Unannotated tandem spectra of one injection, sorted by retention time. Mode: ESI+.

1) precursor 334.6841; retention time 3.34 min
mz: [86.0964,125.0721,141.1021,156.1017,167.0813,184.1057,195.0762,201.1242,202.1251,212.1029,229.1554,239.1408,263.1382,309.1444]
ab: [15,9,22,30,27,21,18,100,11,39,38,8,7,19]

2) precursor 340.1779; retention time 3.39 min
mz: [86.0947,110.0717,120.0808,136.0744,140.1392,161.1151,164.1089,181.1365,185.0970,192.0774,193.0653,201.1227,255.0715,340.1785]
ab: [100,56,80,56,51,56,46,68,53,64,62,44,47,59]

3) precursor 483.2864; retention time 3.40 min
mz: [86.0974,126.0547,183.1499,195.1127,199.1100,211.1445,212.1034,215.1391,216.1421,308.1960,313.1494,316.1856,391.2347,409.2455]
ab: [4,4,14,5,4,18,4,100,13,13,4,6,4,4]

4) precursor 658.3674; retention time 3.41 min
mz: [120.0812,155.0833,183.1490,187.1152,195.1136,213.1208,215.1413,217.1315,230.1140,245.1145,326.2037,427.2513,461.2400,658.3688]
ab: [6,9,7,7,7,7,7,11,11,36,10,7,8,100]

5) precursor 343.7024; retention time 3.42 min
mz: [112.0855,140.0801,154.1003,155.0829,156.0813,157.1096,169.1091,186.1344,197.1027,214.1298,215.1312,217.1330,229.1559,311.1847]
ab: [23,12,12,29,11,22,42,24,54,100,13,16,40,15]

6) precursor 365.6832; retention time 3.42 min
mz: [84.0812,104.0509,120.0803,129.1022,130.0874,147.1130,167.0809,168.0826,215.0873,217.1329,226.1543,244.1664,245.1298,245.1686]
ab: [4,4,11,11,11,29,91,9,4,43,12,100,10,14]

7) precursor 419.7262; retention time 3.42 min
mz: [133.0599,155.0815,183.1492,213.0887,217.1323,218.1366,230.1140,231.1174,240.1709,245.1295,252.1348,337.2231,365.2190,399.1985]
ab: [14,44,41,27,38,11,100,13,14,20,34,41,16,14]

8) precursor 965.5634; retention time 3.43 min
mz: [215.1358,229.1591,230.1154,244.1301,421.2863,428.2055,522.3201,527.2809,643.3243,650.3817,651.3842,733.4329,751.4417,965.5663]
ab: [6,13,16,8,6,11,6,7,8,7,8,6,21,100]

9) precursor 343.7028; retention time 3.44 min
mz: [112.0865,120.0823,127.0867,154.0964,155.0816,157.1072,169.1093,183.1481,186.1356,197.1031,214.1291,217.1329,229.1552,311.1849]
ab: [22,16,10,12,17,26,52,13,32,46,100,17,65,19]

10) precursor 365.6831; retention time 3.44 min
mz: [120.0792,129.1016,130.0860,147.1133,167.0820,168.0844,195.0783,217.1322,226.1530,227.1576,229.1519,244.1660,245.1300,245.1690]
ab: [9,12,18,30,100,12,5,44,14,6,6,85,12,10]

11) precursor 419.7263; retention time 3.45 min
mz: [127.0877,133.0627,155.0808,183.1491,213.0879,217.1347,230.1133,231.1192,240.1724,245.1324,252.1346,337.2258,365.2202,399.1995]
ab: [11,14,45,69,39,50,100,12,17,30,44,51,29,24]

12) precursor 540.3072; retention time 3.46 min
mz: [141.1018,155.1176,183.1131,200.1395,201.1428,211.1452,215.1388,216.1422,228.1350,308.1965,316.1865,325.1877,409.2425,537.3008]
ab: [4,5,5,71,8,4,100,10,13,6,9,4,5,9]

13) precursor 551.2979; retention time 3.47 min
mz: [86.0957,183.1115,195.1132,200.1392,201.1431,214.1226,215.1406,222.1254,228.1333,229.1539,230.1580,326.2076,327.2121,437.7356]
ab: [3,5,8,41,4,5,20,5,14,20,3,100,9,7]

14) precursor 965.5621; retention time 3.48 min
mz: [215.1361,230.1116,326.2070,332.1453,397.2056,428.2132,440.2479,522.3217,650.3909,650.4349,751.4396,752.4316,755.4221,965.5655]
ab: [9,8,6,5,6,6,7,5,6,6,13,16,6,100]

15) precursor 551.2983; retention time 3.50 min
mz: [86.0955,126.0551,195.1119,200.1391,201.1248,215.1388,228.1341,229.1531,244.1327,247.1122,326.2073,327.2071,437.7360,438.2320]
ab: [4,5,4,60,10,25,14,25,4,6,100,11,4,4]

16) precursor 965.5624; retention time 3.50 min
mz: [212.1030,229.1504,230.1122,330.2087,440.2387,522.3232,528.2900,650.3896,751.4210,752.4360,838.4204,853.4861,962.4368,965.5695]
ab: [8,13,7,9,13,7,7,12,23,7,8,9,9,100]

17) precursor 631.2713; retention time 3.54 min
mz: [116.0712,147.0755,148.0416,183.1142,184.0772,215.1381,217.1299,229.0982,229.1525,230.1016,241.0814,258.1088,259.1129,356.1647]
ab: [12,20,13,11,22,24,11,100,16,23,22,32,13,13]

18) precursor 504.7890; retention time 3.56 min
mz: [133.0585,136.0744,169.1324,197.1286,213.0878,215.1385,226.1190,229.1566,230.1136,231.1168,325.1853,339.2032,438.2700,468.2445]
ab: [6,5,4,5,15,7,15,4,100,12,7,10,4,11]

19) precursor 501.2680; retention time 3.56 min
mz: [136.0753,155.0820,169.1331,181.0977,209.0898,213.0856,215.1381,216.1388,229.1553,230.1133,272.1603,292.1292,339.2023,421.1705]
ab: [23,25,20,19,11,15,100,15,12,90,35,29,11,15]

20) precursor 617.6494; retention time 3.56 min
mz: [120.0807,136.0768,215.1402,217.1322,229.1530,230.1126,235.1466,244.1293,245.1282,263.1402,316.1853,341.1822,342.1811,360.1893]
ab: [19,9,13,16,25,21,8,48,28,9,14,100,8,39]

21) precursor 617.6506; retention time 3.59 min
mz: [215.1422,217.1324,229.1538,230.1155,235.1439,244.1295,245.1275,261.0931,340.1295,341.1816,358.1491,360.1919,361.1979,505.2115]
ab: [15,32,17,17,14,32,100,12,12,35,15,74,12,18]

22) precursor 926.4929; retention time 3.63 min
mz: [169.1365,197.1283,215.1408,230.1121,245.1267,341.1877,373.1703,554.3348,583.3347,682.3886,683.3931,684.3911,827.4449,926.4987]
ab: [9,17,13,19,10,6,13,15,20,50,25,9,10,100]

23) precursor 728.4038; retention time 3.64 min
mz: [197.1303,215.1325,216.1444,217.1200,229.1517,230.1128,244.1258,286.1469,323.1678,326.2118,398.2367,399.2234,428.2101,728.4093]
ab: [7,7,7,12,18,52,7,7,7,7,9,13,9,100]

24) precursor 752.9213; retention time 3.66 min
mz: [215.1391,216.1419,230.1138,316.1869,453.2447,489.2312,545.2852,635.3528,636.3446,638.3481,653.3607,654.3658,655.3634,751.3659]
ab: [100,11,10,15,20,22,9,20,13,13,85,29,8,50]

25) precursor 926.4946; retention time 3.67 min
mz: [197.1249,230.1045,245.1163,344.2090,355.1589,360.1932,441.2448,554.3329,555.3351,682.3971,683.3879,684.3968,827.4315,926.4987]
ab: [18,8,12,9,9,10,8,11,11,45,23,14,8,100]

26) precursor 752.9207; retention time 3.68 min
mz: [215.1388,216.1425,316.1873,344.1797,453.2465,489.2347,545.2930,635.3545,636.3449,638.3479,653.3627,654.3669,689.4324,751.3671]
ab: [98,12,22,8,18,11,8,17,17,15,100,31,16,26]

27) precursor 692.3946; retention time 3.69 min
mz: [155.0812,209.0926,215.1382,223.1533,229.1548,244.1282,251.1503,272.1606,280.1668,308.1649,385.2450,393.2484,421.2412,478.2598]
ab: [18,11,100,23,49,43,23,61,22,15,13,22,16,20]

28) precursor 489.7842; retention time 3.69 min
mz: [173.1291,183.1463,198.1257,201.1228,226.1175,229.1535,230.1154,230.1618,326.2055,327.2072,340.1616,341.1626,425.2439,453.2443]
ab: [100,23,18,20,46,88,28,24,73,28,42,27,15,48]

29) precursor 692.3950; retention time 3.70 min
mz: [155.0818,209.0931,215.1383,229.1558,233.0922,244.1302,251.1507,272.1600,280.1649,308.1596,393.2483,421.2421,461.2885,478.2651]
ab: [17,16,100,65,12,67,25,52,20,14,32,16,12,34]

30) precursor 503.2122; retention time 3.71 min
mz: [130.0652,155.0793,173.1296,183.0910,184.0758,188.0693,213.0868,215.1363,217.1332,226.1208,229.0967,230.1093,233.1274,340.1604]
ab: [18,13,7,32,82,15,7,7,7,13,100,21,11,9]

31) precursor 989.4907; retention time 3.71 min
mz: [212.1063,229.1561,309.1593,344.1762,376.1891,428.2127,437.1677,440.2488,441.2513,442.2559,530.2955,550.2490,852.4754,989.4820]
ab: [10,22,6,4,6,5,5,100,14,7,5,7,4,19]

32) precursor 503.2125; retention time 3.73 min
mz: [136.0758,155.0782,173.1291,183.0921,183.1450,184.0756,185.0778,188.0724,198.1233,226.1184,229.0977,229.1580,230.1152,340.1612]
ab: [9,10,16,21,18,75,12,16,8,12,100,14,17,10]

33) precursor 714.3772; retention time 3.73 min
mz: [187.1126,211.1409,217.1424,229.1536,230.1164,230.1612,245.1082,245.1309,296.1602,360.1935,565.2783,615.3184,711.3912,714.3795]
ab: [8,8,9,18,9,14,10,11,8,8,7,20,8,100]

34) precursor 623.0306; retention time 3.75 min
mz: [217.1328,245.1290,331.9557,383.2278,393.9708,413.9780,415.9732,455.9872,475.9914,477.9892,540.0059,541.0108,558.0174,623.0338]
ab: [17,14,9,7,14,11,10,15,21,31,83,10,27,100]

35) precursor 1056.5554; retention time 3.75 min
mz: [284.1205,397.2089,398.2245,428.2045,498.2336,530.2939,709.3788,709.4033,838.4352,843.4440,844.4430,925.5012,1020.5480,1056.5537]
ab: [9,29,15,8,7,12,8,9,11,58,28,7,8,100]

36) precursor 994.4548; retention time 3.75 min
mz: [233.1273,261.1244,376.1859,377.1917,489.2396,489.2697,505.2038,506.1873,591.2766,618.2915,619.2749,620.2645,879.3961,994.4543]
ab: [11,33,100,20,8,9,11,11,10,44,46,11,13,25]

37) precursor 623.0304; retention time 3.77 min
mz: [245.1286,289.9434,331.9540,393.9699,413.9791,415.9735,455.9894,457.9836,475.9953,477.9879,540.0048,541.0065,558.0165,623.0316]
ab: [6,6,12,20,11,17,16,7,17,37,100,13,31,99]

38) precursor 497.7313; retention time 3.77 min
mz: [116.0704,120.0815,136.0764,173.1286,229.1528,230.1285,233.1268,244.0954,261.1219,279.1329,313.1201,359.1187,376.1780,478.2013]
ab: [100,14,73,12,26,11,34,14,38,12,14,24,15,13]

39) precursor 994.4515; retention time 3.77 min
mz: [261.1247,262.1300,359.1178,376.1867,377.1875,489.2659,506.1924,601.2549,618.2902,619.2756,620.2830,879.3884,880.3964,994.4478]
ab: [37,11,10,100,23,21,13,13,26,52,12,14,10,44]

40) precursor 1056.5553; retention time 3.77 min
mz: [215.1407,229.1031,230.1110,284.1302,376.1861,398.2084,496.2713,610.3093,625.3231,709.3893,838.4316,843.4505,844.4543,1056.5554]
ab: [10,9,10,15,10,11,9,12,10,13,15,30,20,100]

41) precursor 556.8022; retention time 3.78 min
mz: [106.0475,116.0733,136.0726,199.1039,227.1050,229.1538,230.1129,235.1464,244.1292,252.1326,314.1368,332.1467,360.1913,365.2178]
ab: [15,20,17,14,20,13,100,19,15,17,19,23,22,17]

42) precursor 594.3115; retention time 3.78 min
mz: [141.1033,215.1351,229.1536,230.1138,244.1293,245.1131,317.1405,318.1280,326.2106,365.2223,455.2549,583.3179,584.3096,585.3297]
ab: [6,8,24,8,7,100,8,19,11,10,8,15,6,6]

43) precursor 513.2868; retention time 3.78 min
mz: [120.0799,171.1494,199.1426,209.0910,217.1308,227.1021,245.1130,246.1171,342.1834,427.2694,455.2632,456.2690,472.2900,486.2700]
ab: [4,19,11,3,3,7,100,13,9,5,10,4,7,5]

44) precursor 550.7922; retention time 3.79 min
mz: [136.0755,183.1510,213.0878,217.1331,230.1138,231.1169,235.1443,245.1288,252.1359,263.1400,337.2228,365.2178,366.2224,399.2040]
ab: [7,4,8,5,100,13,14,6,4,9,21,19,5,4]

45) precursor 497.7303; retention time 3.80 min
mz: [86.0934,116.0705,136.0771,173.1306,211.1460,213.1228,226.1173,229.1527,233.1253,235.1416,248.0846,279.1352,359.1176,389.2283]
ab: [9,100,38,11,18,9,8,16,29,11,9,10,20,8]

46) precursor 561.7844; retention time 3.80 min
mz: [136.0745,171.1491,183.1476,215.1383,217.1353,218.1412,230.1136,231.1235,235.1426,236.1451,245.1261,263.1391,337.2260,365.2195]
ab: [69,12,12,14,53,14,100,16,60,17,21,34,23,31]

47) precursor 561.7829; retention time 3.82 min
mz: [136.0759,183.1507,213.0881,217.1348,218.1372,230.1141,231.1177,235.1441,245.1267,263.1402,337.2252,346.1598,360.1924,365.2167]
ab: [67,12,11,42,9,100,15,69,26,11,22,11,13,15]

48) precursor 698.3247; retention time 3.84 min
mz: [183.1516,212.1060,215.1386,217.0833,229.1543,230.1600,231.1639,288.1202,309.1642,343.2003,428.2144,440.2509,441.2557,620.2769]
ab: [6,8,5,23,100,12,5,11,4,5,4,30,7,4]

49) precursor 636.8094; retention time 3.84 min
mz: [187.0705,197.1282,212.1023,229.1543,230.1109,230.1558,244.1266,310.2135,314.1512,409.2785,425.2738,440.2474,441.2502,534.2252]
ab: [11,12,11,100,5,7,6,10,5,9,13,11,4,6]

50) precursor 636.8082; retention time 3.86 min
mz: [169.1312,197.1298,213.1246,213.1627,229.1555,230.1192,230.1588,244.1280,245.1165,310.2086,409.2841,425.2774,440.2504,441.2522]
ab: [6,10,10,6,100,7,20,8,9,7,11,17,10,8]

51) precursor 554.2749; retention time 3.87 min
mz: [116.0713,136.0764,155.0828,213.0854,217.1372,230.1135,231.1180,235.1435,245.1284,252.1307,263.1422,337.2202,338.2309,365.2202]
ab: [16,13,8,10,9,100,25,17,7,6,13,11,7,20]

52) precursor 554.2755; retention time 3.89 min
mz: [116.0706,136.0757,155.0810,183.1466,213.0859,230.1141,231.1143,235.1454,236.1465,245.1270,263.1364,337.2231,338.2275,365.2197]
ab: [21,16,10,12,27,100,16,31,16,15,11,28,18,23]

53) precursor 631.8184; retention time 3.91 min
mz: [213.1231,217.1361,229.1556,230.1129,230.1570,231.1161,247.1315,252.1326,287.1390,302.1544,305.1485,337.2245,365.2166,609.3413]
ab: [23,9,17,100,8,6,7,7,10,8,6,10,13,8]

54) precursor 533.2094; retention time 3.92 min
mz: [104.0529,146.0275,147.0285,147.0748,159.0846,183.1492,184.0431,227.0960,229.0632,229.1543,230.1550,247.1113,277.0650,312.1783]
ab: [11,45,8,8,9,12,9,8,10,100,11,9,23,7]

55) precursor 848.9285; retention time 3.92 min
mz: [212.1436,215.1450,217.1366,228.1375,230.1179,244.1252,341.1803,342.1880,488.2470,684.3520,845.3071,845.3760,846.4386,847.4078]
ab: [11,9,7,9,9,17,100,14,7,9,7,8,11,11]

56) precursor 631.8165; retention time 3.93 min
mz: [146.0231,213.0857,213.1258,217.1330,229.1564,230.1138,231.1089,337.2264,341.1775,365.2198,400.2056,609.3353,622.0209,629.3584]
ab: [8,8,29,8,28,100,7,8,7,15,7,7,9,10]

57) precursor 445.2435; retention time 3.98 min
mz: [110.0720,136.0766,137.0795,155.0794,217.1350,229.1559,235.1463,245.1274,263.1366,286.1786,287.1820,302.1520,383.2328,399.1967]
ab: [10,100,20,19,19,70,18,31,20,32,9,10,34,20]

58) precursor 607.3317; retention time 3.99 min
mz: [120.0655,155.0799,171.1525,213.0837,217.1386,229.1531,230.1131,231.1114,245.1349,298.2114,337.2226,342.1288,344.1845,360.1860]
ab: [8,9,10,9,8,13,100,9,15,7,9,7,9,9]

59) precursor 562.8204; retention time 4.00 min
mz: [118.0863,171.1491,199.1086,199.1444,227.1032,229.1178,245.1163,292.1676,326.1721,342.1815,344.1818,345.1856,455.2656,472.2918]
ab: [14,45,30,33,64,13,17,11,17,19,100,16,31,12]

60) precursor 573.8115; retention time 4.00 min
mz: [171.1494,172.1526,199.1076,199.1452,227.1029,229.1149,230.1136,326.1694,344.1812,345.1864,455.2663,474.7442,475.2456,475.7466]
ab: [86,10,13,52,23,10,28,10,41,13,13,100,46,12]

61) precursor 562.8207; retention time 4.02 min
mz: [118.0860,171.1489,199.1079,199.1438,227.1029,229.1176,245.1146,292.1664,326.1701,342.1809,344.1817,345.1850,455.2644,472.2924]
ab: [15,47,32,34,53,14,20,17,15,18,100,19,28,14]

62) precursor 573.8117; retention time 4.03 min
mz: [171.1487,172.1553,195.1098,199.1079,199.1435,227.1028,230.1135,344.1821,345.1864,426.2182,455.2694,474.7432,475.2453,475.7480]
ab: [57,9,8,9,57,27,14,42,10,17,8,100,53,9]

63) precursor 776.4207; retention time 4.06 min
mz: [133.0578,229.1563,230.1134,245.1136,246.1138,373.1884,496.3074,529.2864,583.3278,584.3129,626.3430,707.4058,725.4223,726.4225]
ab: [6,13,9,100,9,6,6,6,13,7,10,9,25,9]

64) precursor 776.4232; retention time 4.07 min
mz: [229.1567,230.1151,244.1292,245.1130,246.1144,331.1608,583.3320,584.3209,626.3306,707.4035,708.3956,725.4160,726.4128,727.4182]
ab: [6,13,5,100,14,12,13,5,5,10,6,30,14,6]

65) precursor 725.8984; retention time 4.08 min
mz: [229.1557,230.1189,244.1313,245.1135,246.1143,355.1678,360.2090,583.3239,584.3213,606.3586,622.0370,624.3662,625.3698,661.0291]
ab: [8,12,11,100,21,8,8,13,10,11,7,11,9,7]

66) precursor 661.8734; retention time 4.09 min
mz: [219.1354,229.1572,230.1103,244.1300,245.1132,246.1172,247.1211,342.1839,355.1678,373.1763,397.2455,455.2651,496.3115,583.3170]
ab: [3,4,5,4,100,16,4,4,4,3,5,4,14,14]

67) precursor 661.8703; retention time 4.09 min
mz: [86.0948,148.0612,229.1559,230.1158,245.1134,246.1173,298.1797,373.1736,397.2462,455.2662,496.3145,497.3140,583.3224,584.3286]
ab: [3,3,3,4,100,15,3,3,5,3,11,3,10,3]

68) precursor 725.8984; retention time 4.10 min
mz: [116.0708,157.1231,229.1525,230.1164,244.1282,245.1159,264.0917,341.1833,355.1599,376.1842,583.3290,584.3566,607.3732,624.3743]
ab: [7,8,24,8,9,100,7,15,7,8,7,7,10,25]

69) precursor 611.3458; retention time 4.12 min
mz: [169.1310,197.1285,201.1246,227.0997,245.1143,246.1189,296.1985,297.1994,342.1791,355.1615,395.2633,455.2684,492.3103,583.3268]
ab: [5,7,5,8,100,17,17,3,7,4,11,4,4,17]

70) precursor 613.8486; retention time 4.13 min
mz: [169.1340,197.1310,201.1240,244.1233,245.1129,246.1168,247.1268,296.2005,297.1993,344.1791,395.2559,486.2625,492.3173,583.3233]
ab: [7,8,6,8,100,15,5,9,5,6,8,7,6,19]

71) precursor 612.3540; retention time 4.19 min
mz: [171.1494,199.1104,199.1444,200.1507,227.1031,229.1171,245.1140,298.2132,344.1820,345.1837,455.2601,583.3212,584.3193,585.3258]
ab: [24,17,99,22,55,13,49,20,100,15,21,38,17,11]

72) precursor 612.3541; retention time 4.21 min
mz: [171.1485,199.1067,199.1443,200.1487,201.1189,227.1025,245.1147,298.2127,342.1792,344.1806,345.1854,455.2654,583.3233,584.3401]
ab: [25,18,92,10,8,49,38,16,13,100,18,11,40,12]

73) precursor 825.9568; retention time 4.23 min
mz: [228.1057,230.1155,296.1980,331.1719,344.1828,345.1855,346.1859,472.2291,583.3291,626.3455,707.4117,708.3995,725.4202,726.4204]
ab: [8,17,8,9,100,18,10,8,15,19,21,8,78,29]

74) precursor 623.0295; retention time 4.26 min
mz: [269.9398,289.9430,331.9547,351.9600,393.9709,413.9768,415.9736,455.9878,475.9946,477.9888,540.0063,541.0061,558.0167,623.0323]
ab: [6,6,11,6,21,13,13,16,21,40,100,11,34,92]

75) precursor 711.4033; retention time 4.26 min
mz: [199.1073,227.1016,228.1059,242.1454,247.1297,344.1816,345.1822,397.2401,455.2646,472.2311,496.3138,497.3033,583.3334,584.3257]
ab: [5,23,5,4,3,100,16,7,7,4,16,7,12,5]

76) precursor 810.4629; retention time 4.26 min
mz: [212.1097,230.1160,244.1331,263.1341,304.1273,360.1919,361.1975,459.2492,618.0312,656.7488,808.3005]
ab: [5,6,14,5,7,100,19,5,6,6,6]

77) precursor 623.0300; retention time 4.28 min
mz: [289.9428,331.9549,351.9609,353.9570,393.9710,413.9771,415.9720,455.9889,475.9937,477.9895,540.0060,541.0099,558.0156,623.0319]
ab: [7,9,6,5,20,11,11,19,21,39,96,11,27,100]

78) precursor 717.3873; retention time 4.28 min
mz: [245.1138,246.1166,344.1831,381.2121,409.2124,455.2670,480.2822,508.2732,509.2857,583.3228,584.3257,607.3440,608.3513,682.3889]
ab: [100,6,7,5,22,6,5,37,12,32,7,28,10,5]

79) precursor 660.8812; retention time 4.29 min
mz: [197.1312,199.1117,227.0994,229.1151,229.1540,296.1996,342.1784,344.1829,345.1862,360.1935,367.2642,395.2604,492.2994,583.3231]
ab: [12,13,15,8,10,30,10,100,20,6,12,13,8,28]

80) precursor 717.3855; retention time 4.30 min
mz: [245.1138,246.1182,310.1425,381.2152,409.2097,410.2137,455.2665,480.2848,508.2768,509.2830,583.3250,584.3259,607.3477,608.3536]
ab: [100,12,13,13,31,8,7,7,42,15,28,7,28,8]

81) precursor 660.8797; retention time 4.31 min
mz: [169.1348,197.1267,199.1073,227.1002,229.1104,230.1102,245.1134,246.1241,296.1960,297.1945,344.1823,345.1842,395.2663,583.3189]
ab: [8,20,11,20,8,13,25,8,34,10,100,8,17,16]

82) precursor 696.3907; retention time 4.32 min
mz: [200.1385,212.1024,228.1343,245.1133,246.1176,325.1783,342.1864,344.1844,355.1605,456.2701,472.2939,583.3249,584.3309,638.3301]
ab: [28,6,12,100,13,6,7,8,5,8,6,25,6,5]

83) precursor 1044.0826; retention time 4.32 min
mz: [213.1292,215.1482,228.1169,230.1153,245.1146,246.1156,373.1742,583.3245,584.3142,827.4147,828.4430,829.4567,926.4854,931.5061]
ab: [5,4,5,4,100,17,25,18,11,36,19,10,5,4]

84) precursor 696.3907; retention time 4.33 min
mz: [197.1302,200.1389,201.1412,212.1406,228.1337,229.1399,245.1137,246.1163,342.1878,360.1886,455.2685,486.2720,583.3207,584.3315]
ab: [6,23,4,4,7,4,100,17,8,4,7,5,13,7]

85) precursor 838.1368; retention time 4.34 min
mz: [244.1232,245.1134,246.1170,247.1185,340.1563,342.1801,356.1509,583.3188,636.3566,644.0047,653.3595,654.3661,827.4322,828.4257]
ab: [4,100,7,5,5,5,7,24,4,6,19,7,12,6]

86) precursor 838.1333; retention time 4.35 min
mz: [230.1133,244.1318,245.1144,246.1168,344.1804,356.1399,455.2781,456.2807,583.3231,584.3380,638.3544,653.3640,654.3638,827.4385]
ab: [7,5,100,22,6,4,7,4,17,4,6,18,8,12]

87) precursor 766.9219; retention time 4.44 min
mz: [227.1025,344.1819,345.1844,381.2077,409.2058,410.2091,480.2828,508.2739,509.2802,510.2776,583.3215,584.3232,607.3453,608.3546]
ab: [27,100,20,13,42,11,13,96,30,10,39,17,50,15]

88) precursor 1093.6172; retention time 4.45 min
mz: [201.1165,344.1821,345.1839,360.1907,472.2432,535.3245,583.3165,586.3414,926.5123,927.5024,928.5006,1026.5869,1026.8524,1093.6169]
ab: [6,100,16,5,14,7,9,6,34,21,7,6,6,6]

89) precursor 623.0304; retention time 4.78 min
mz: [331.9555,351.9592,393.9720,413.9763,415.9721,455.9882,457.9859,475.9942,477.9889,478.9936,540.0071,541.0053,558.0168,623.0322]
ab: [9,7,20,13,15,17,5,19,30,7,100,9,34,95]

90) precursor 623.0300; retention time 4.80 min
mz: [331.9520,351.9568,353.9557,393.9704,413.9758,415.9760,455.9891,475.9917,477.9889,478.9821,540.0063,541.0087,558.0170,623.0318]
ab: [10,6,6,19,15,13,18,18,38,6,96,13,29,100]

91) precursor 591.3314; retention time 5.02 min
mz: [165.0584,182.0819,319.2408,337.2523,338.2557,518.3262,519.3303,520.3328,536.3369,537.3395,554.3419,555.3472,572.3564,573.3616]
ab: [4,47,9,36,11,100,33,11,49,17,12,5,11,6]

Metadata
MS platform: maXis
Sample: setting: bioreactor; time: 1 h; treatment: Tyrosocholic acid
Title: Bile Acid Bioreactor Samples
MassIVE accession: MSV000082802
